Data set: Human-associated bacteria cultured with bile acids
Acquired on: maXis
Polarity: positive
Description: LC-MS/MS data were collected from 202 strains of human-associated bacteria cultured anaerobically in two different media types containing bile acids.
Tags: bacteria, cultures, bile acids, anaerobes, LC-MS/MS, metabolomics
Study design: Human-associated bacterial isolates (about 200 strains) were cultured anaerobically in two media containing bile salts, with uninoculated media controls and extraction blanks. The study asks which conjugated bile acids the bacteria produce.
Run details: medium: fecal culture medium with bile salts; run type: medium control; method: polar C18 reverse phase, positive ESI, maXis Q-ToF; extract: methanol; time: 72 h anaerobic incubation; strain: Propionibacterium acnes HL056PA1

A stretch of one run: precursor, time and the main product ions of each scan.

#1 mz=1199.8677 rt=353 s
415.2821 100
416.2852 24
417.2888 4
433.2922 15
434.2957 4
807.5746 21
808.5784 11
809.5811 3

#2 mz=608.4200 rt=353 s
215.1796 4
339.2645 5
357.2791 100
358.2831 27
359.2846 5
394.7675 4
403.2664 5
412.2732 5
412.7741 4
431.2490 14
432.2469 5
449.2572 23
450.2613 4
467.2711 14

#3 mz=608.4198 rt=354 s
215.1826 3
221.1540 4
275.2006 4
339.2661 4
357.2783 100
358.2826 27
403.2661 4
412.7729 3
431.2480 13
432.2558 4
449.2593 21
450.2658 4
467.2699 17
468.2684 5

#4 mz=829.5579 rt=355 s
184.0703 5
357.2774 3
415.2817 13
416.2838 4
437.1930 35
437.2649 100
438.1950 10
438.2634 24
439.2700 5
455.2720 3
825.5358 2
829.5590 8

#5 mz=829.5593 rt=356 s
415.2828 16
416.2913 5
435.1635 3
437.1932 68
437.2632 100
438.1992 21
438.2679 37
439.1989 3
439.2748 6
439.3608 3
455.2805 4
825.5385 5
826.5530 3
829.5574 24

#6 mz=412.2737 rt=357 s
135.1166 4
147.1183 5
161.1294 5
167.1064 4
175.1478 6
203.1773 5
221.1580 6
243.2156 5
261.1824 6
275.1981 4
339.2698 4
357.2786 100
358.2852 24
395.2285 5

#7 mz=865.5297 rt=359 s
80.9481 30
155.0883 9
266.1737 12
358.2936 7
360.2409 8
425.2269 7
437.2632 31
438.2680 10
473.2415 100
474.2438 44
475.2369 50
547.2383 8
611.2119 8
825.5626 10

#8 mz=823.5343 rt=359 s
86.0974 18
431.2467 46
432.2508 16
437.1972 18
437.2659 100
438.2610 21
449.2574 57
450.2705 20
451.2518 11
467.2638 29
505.2596 16
563.2041 14
627.9003 10
823.5368 98

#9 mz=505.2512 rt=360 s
167.0773 9
270.0085 7
304.2391 6
334.1436 9
376.2235 9
395.2201 6
411.2043 14
415.2585 10
431.2458 23
433.0889 10
437.2611 100
438.2676 18
458.2690 9
467.2547 7

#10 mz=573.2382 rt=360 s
173.1205 6
196.1423 5
262.9212 6
301.0884 8
416.2930 6
431.2424 6
437.2618 100
438.2690 17
449.2583 6
505.2441 13
506.2506 6
523.1666 5
539.7454 8
567.2401 5

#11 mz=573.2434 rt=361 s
213.0439 12
216.9330 11
220.9452 11
226.9515 9
256.0468 12
437.2645 100
438.2648 37
439.2777 18
443.2531 11
457.9536 11
462.2495 10
490.2169 14
505.2541 18
506.2500 22

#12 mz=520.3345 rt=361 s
104.1081 20
184.0716 80
185.0609 21
264.2647 17
413.2508 13
417.3073 12
431.2431 96
432.2469 22
433.2653 14
435.2371 15
449.2588 100
467.2645 16
468.2383 13
468.2714 30

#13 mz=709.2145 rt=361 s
86.9092 12
172.9780 11
183.0039 10
200.9505 11
304.9690 10
415.2874 10
437.1972 24
437.2595 100
449.2554 12
505.2463 19
506.2571 19
552.1869 14
573.2300 17
599.1541 13

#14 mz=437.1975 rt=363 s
123.1181 7
163.1441 7
165.1259 11
187.1466 9
189.0033 7
189.1242 7
194.1575 8
303.1192 7
341.0262 13
358.2837 6
367.2212 12
379.2581 9
394.2524 9
437.1915 100

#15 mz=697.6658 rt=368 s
90.9787 18
190.9293 14
200.9681 11
288.9175 19
300.8990 10
360.3233 100
361.3169 13
362.8474 10
376.8810 13
392.8588 10
447.2089 10
504.8781 10
617.2920 12
689.3738 12

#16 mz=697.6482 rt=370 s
87.0987 5
140.0670 5
158.9621 6
224.0296 5
226.9490 10
238.9104 5
356.8532 6
360.3262 100
361.3161 13
430.8524 6
449.1685 7
495.2169 7
496.4353 7
554.8483 5

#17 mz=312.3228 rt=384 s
86.1019 12
88.0776 7
100.0764 5
108.1246 8
119.0884 7
125.0250 8
155.1033 6
156.0756 8
184.8833 6
228.2352 8
233.1477 6
270.2692 4
273.3327 4
312.3259 100

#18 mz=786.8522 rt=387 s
174.9496 31
184.0733 100
200.9548 16
216.9171 10
226.9528 19
310.9287 24
311.9384 11
312.9248 11
336.9210 14
352.9074 11
378.9134 32
429.2613 10
448.9566 10
605.5399 16

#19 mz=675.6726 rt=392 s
90.9787 14
100.0746 6
128.9535 16
156.9768 6
158.9644 11
165.0647 9
200.9514 100
201.9554 11
226.9473 15
264.9342 11
336.9255 27
337.9377 12
338.2476 8
338.3413 42

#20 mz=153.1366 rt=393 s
96.0815 13
97.0782 10
110.0354 8
125.1068 6
153.1373 100

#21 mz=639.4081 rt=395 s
86.0985 13
109.1049 12
140.9626 11
158.9614 16
200.9532 23
226.9522 19
227.2099 15
264.2813 13
276.1189 11
294.8638 14
437.1894 14
437.3893 15
635.5067 13
639.4085 100

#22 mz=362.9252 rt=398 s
90.9774 100
91.1057 9
123.0380 6
149.0206 10
158.9636 59
226.8762 7
226.9476 11
228.2258 14
248.1664 9
322.2351 11
346.2936 8
360.3214 5
361.1672 9
361.2615 10

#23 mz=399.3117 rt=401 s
143.0180 10
171.0575 15
224.2402 13
226.9342 8
246.8821 13
285.2133 11
311.2928 9
340.3530 5
343.2224 11
399.3080 100

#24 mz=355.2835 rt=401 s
86.1067 9
97.0494 7
101.0425 7
102.0461 11
105.0722 8
117.0364 8
133.0692 7
146.0705 7
149.0671 7
175.1069 6
229.1651 7
229.1928 6
339.3340 7
355.2800 100

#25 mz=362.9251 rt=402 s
90.9773 100
133.1023 15
141.0880 9
151.0607 10
158.9640 91
184.8908 12
192.0657 10
226.9531 23
264.2756 9
319.1825 9
325.2172 10
360.3622 12
361.1810 11
361.2318 16

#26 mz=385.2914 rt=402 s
85.1003 9
91.0564 6
145.0694 7
182.8922 17
193.0907 10
252.8728 5
293.1745 5
366.3311 10
367.2238 7
385.2916 100

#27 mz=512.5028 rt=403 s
88.0749 17
121.0857 4
174.9566 5
236.1790 4
252.8694 6
256.2624 98
257.2637 20
258.2732 8
274.2700 10
280.9150 4
283.2642 100
284.2662 35
311.2936 4
512.5000 66

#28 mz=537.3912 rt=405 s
90.9768 14
200.9524 100
252.2680 11
256.2672 20
257.2639 16
264.2659 51
265.2741 7
283.2687 8
311.2960 10
373.2376 8
395.2275 7
444.2166 7
500.2518 7
535.4804 7

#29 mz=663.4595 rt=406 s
90.9777 15
158.9632 22
160.9700 12
200.9609 22
226.9510 12
242.9430 13
252.8693 29
320.8605 25
353.8229 12
409.2201 15
437.1892 12
593.3854 13
629.9067 17
663.4625 100

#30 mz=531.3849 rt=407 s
158.9699 16
200.9502 8
208.1024 7
226.9495 15
235.1157 6
268.2738 7
283.2594 36
284.2710 6
329.2701 6
352.8400 7
405.3014 8
464.2441 9
513.3162 7
531.3876 100

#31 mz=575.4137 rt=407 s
90.9761 6
151.0457 6
158.9639 15
174.9935 7
234.9932 5
282.2529 5
331.1862 5
334.1000 7
386.8795 6
400.3198 7
415.2459 6
573.4237 5
573.4869 14
575.4106 100

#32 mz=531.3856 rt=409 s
140.1559 8
158.9620 16
162.9984 7
208.0538 6
242.2473 11
264.2640 8
283.2626 86
284.2654 8
285.2585 6
311.2905 10
337.2862 9
528.5145 6
529.2466 6
531.3896 100

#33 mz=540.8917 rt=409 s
158.9660 10
200.9526 100
201.9494 7
226.8848 10
226.9571 8
252.2686 14
256.2639 56
264.2684 72
265.2722 26
282.2762 10
283.2653 20
284.2924 15
311.2967 26
345.2368 7

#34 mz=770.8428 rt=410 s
158.9647 8
184.0735 16
200.9541 5
226.9522 100
264.2645 5
294.9422 6
362.8419 4
362.9255 16
363.8653 4
365.0325 4
430.8461 4
430.9166 7
437.1928 5
627.5251 4

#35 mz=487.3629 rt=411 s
80.9454 4
90.9735 8
182.0202 4
226.9499 12
228.2375 6
252.0662 5
256.2371 5
260.1346 5
284.2684 4
290.1392 4
426.2360 4
485.1156 4
485.2567 4
487.3664 100

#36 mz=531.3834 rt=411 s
80.9485 10
90.9772 8
104.9995 10
190.9192 8
200.9493 16
201.9559 9
252.0834 7
260.9109 9
270.9685 6
283.2637 70
285.2723 11
311.2999 11
529.5070 8
531.3884 100

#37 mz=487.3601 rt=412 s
90.9783 15
97.0979 6
109.0254 5
158.9599 8
167.1101 5
226.9530 5
227.7658 6
228.2356 8
251.1182 5
267.1180 6
373.8460 6
485.1133 9
485.3680 6
487.3629 100

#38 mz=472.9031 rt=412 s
90.9797 7
170.9662 7
200.9517 79
250.1825 10
285.2571 8
298.2055 10
323.1140 8
335.2482 7
417.2875 8
417.3493 7
431.3254 6
457.2688 6
470.2554 9
471.3251 100

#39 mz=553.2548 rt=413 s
88.0752 3
185.1292 3
226.9481 3
232.9249 3
264.2774 5
265.2707 3
419.1789 3
420.1961 8
437.2708 4
537.3622 3
550.6309 21
551.3455 4
551.6301 8
553.2549 100

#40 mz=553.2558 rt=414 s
90.9784 3
123.0411 2
179.0711 2
226.9469 1
278.0938 1
298.3477 3
313.1365 2
313.1753 2
389.1689 1
419.1853 10
469.3050 1
550.6274 16
551.6353 9
553.2570 100

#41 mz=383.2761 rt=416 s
79.0089 7
81.0154 6
83.0595 5
163.1519 6
181.0208 6
187.0585 6
222.1359 6
272.2453 6
275.2338 7
280.0941 6
311.2223 7
317.1795 5
380.3548 6
383.2768 100

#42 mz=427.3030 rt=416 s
90.9769 100
105.0328 7
158.9638 73
189.0168 21
226.9508 17
227.9493 5
295.0937 5
301.1391 15
302.1488 8
315.1219 18
357.1442 37
425.2901 38
425.4520 6
427.3048 54

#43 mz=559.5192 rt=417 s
80.9472 9
90.9759 15
123.0440 8
158.9664 13
184.8921 10
216.9252 12
217.0845 10
226.9450 7
256.2602 8
357.1467 17
358.1435 10
524.3655 6
556.2727 7
559.5178 100

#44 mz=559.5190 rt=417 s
90.9774 6
128.9552 8
184.8882 5
200.9501 9
216.9282 4
217.0770 4
226.9520 8
283.2685 6
311.2928 13
357.1480 10
358.9812 4
402.1954 4
557.5012 5
559.5183 100

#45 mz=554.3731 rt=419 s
90.9797 14
116.0704 9
158.9639 8
197.0767 8
216.9257 19
226.9515 27
240.1900 9
276.9397 19
313.1697 8
525.3240 8
551.5947 11
551.6385 29
552.6249 12
554.3696 100

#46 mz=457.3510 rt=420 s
119.9982 4
184.8880 17
251.0935 3
252.8768 12
254.8766 3
283.2664 4
319.0649 4
320.8632 3
330.1429 4
381.3846 3
403.2215 3
454.4176 4
455.3166 4
457.3500 100
